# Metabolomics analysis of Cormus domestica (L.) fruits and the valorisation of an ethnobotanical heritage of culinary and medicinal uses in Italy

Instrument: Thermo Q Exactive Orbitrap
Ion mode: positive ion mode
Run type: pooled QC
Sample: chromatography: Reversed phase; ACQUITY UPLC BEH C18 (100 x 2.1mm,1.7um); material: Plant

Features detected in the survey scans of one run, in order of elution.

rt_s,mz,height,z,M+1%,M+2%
526,444.2375,2.8e6,1,26,-
526,281.1381,2.5e6,1,19,-
526,338.2604,2.1e6,1,23,35
526,505.1802,1.5e6,1,28,-
526,523.1298,1.4e6,1,28,56
526,499.1633,2.8e6,1,23,-
526,488.3001,2.0e6,1,29,-
527,446.2533,5.2e6,-,-,-
527,346.3101,7.9e6,1,27,-
528,141.9583,2.0e6,-,-,-
529,141.9583,1.8e6,-,-,-
530,207.1350,1.7e6,-,-,-
530,419.2396,1.2e6,1,21,-
530,249.1457,1.2e6,-,-,-
530,263.1976,1.2e6,-,-,-
531,348.3256,5.3e6,1,24,-
531,318.2787,2.2e6,1,28,-
531,321.1668,1.1e6,-,-,-
531,223.1663,2.4e6,-,-,-
532,323.2189,3.5e6,1,22,-
532,186.2213,1.6e6,-,-,-
532,527.3338,1.5e6,1,40,-
532,231.2459,1.1e6,-,-,-
532,252.2294,7.5e6,1,16,-
532,296.2193,2.7e6,1,15,-
532,141.9583,2.0e6,-,-,-
532,228.1957,1.5e6,-,-,-
532,212.2369,1.5e6,-,-,-
532,140.9522,7.4e6,-,-,-
532,338.2603,1.6e6,1,26,-
532,186.1850,1.5e6,-,-,-
532,267.1563,1.2e6,-,-,-
533,335.2187,2.0e6,-,-,-
533,301.2846,1.7e6,-,-,-
533,241.1769,1.3e6,-,-,-
533,295.2264,1.1e6,-,-,-
534,361.1980,1.3e6,1,21,-
534,279.1928,9.9e6,1,15,-
534,271.2264,3.0e6,1,20,-
534,247.1665,1.2e6,-,-,-
535,162.9914,1.7e6,-,-,-
535,257.2107,1.6e6,1,19,-
535,237.1456,1.4e6,-,-,-
536,84.9595,8.4e6,-,-,-
536,265.1770,2.2e6,1,15,-
537,134.9962,7.8e6,-,-,-
537,249.1821,7.2e6,1,15,-
537,254.2475,6.3e6,1,16,-
537,102.1276,5.8e6,-,-,-
537,125.9860,4.0e6,-,-,-
537,198.1849,1.2e6,-,-,-
537,347.1249,1.2e6,-,-,-
537,173.0780,1.1e6,-,-,-
537,299.1614,6.5e6,1,20,-
537,221.1169,2.6e6,1,14,-
537,294.2060,2.4e6,1,20,-
537,191.1791,1.8e6,1,15,-
537,337.2345,1.3e6,1,18,-
537,135.1165,1.2e6,-,-,-
537,209.1896,1.1e6,-,-,-
537,153.1271,1.1e6,-,-,-
537,251.1613,1.0e6,-,-,-
537,283.1876,1.0e6,-,-,-
538,88.1119,3.1e6,-,-,-
538,338.2603,2.0e6,1,19,32
539,319.2240,5.7e6,1,21,-
539,415.2110,3.7e6,1,26,-
539,297.2421,3.5e6,1,21,-
539,149.0959,2.8e6,-,-,-
539,453.1668,2.1e6,1,28,-
539,311.1614,1.5e6,1,20,-
539,267.1563,1.4e6,-,-,-
539,289.1792,1.3e6,1,19,-
539,354.2846,4.1e6,1,18,-
539,359.2399,5.4e6,1,19,-
541,335.2189,8.5e6,1,18,-
541,230.2475,6.2e6,1,15,-
541,90.9765,4.7e6,-,-,-
541,227.1638,2.2e6,1,16,-
541,295.2264,1.3e6,-,-,-
541,195.1377,1.2e6,-,-,-
541,346.3100,8.5e6,1,24,4
541,141.9583,1.6e6,-,-,-
541,259.1665,1.5e6,-,-,-
541,269.1719,1.2e6,-,-,-
541,135.1166,1.1e6,-,-,-
541,209.1534,1.0e6,-,-,-
542,249.1822,7.8e6,1,18,-
542,191.1791,1.7e6,1,17,-
542,209.1897,1.2e6,-,-,-
543,318.2787,4.9e6,1,23,-
543,338.2608,2.7e6,1,25,35
543,101.0082,2.2e6,-,-,-
543,274.2735,1.0e6,-,-,-
544,76.0737,2.4e6,-,-,-
544,183.1351,1.9e6,-,-,-
544,241.1770,5.3e6,1,12,-
544,79.0752,2.6e6,-,-,-
544,70.9802,1.2e6,-,-,-
544,281.1725,1.2e6,-,-,-
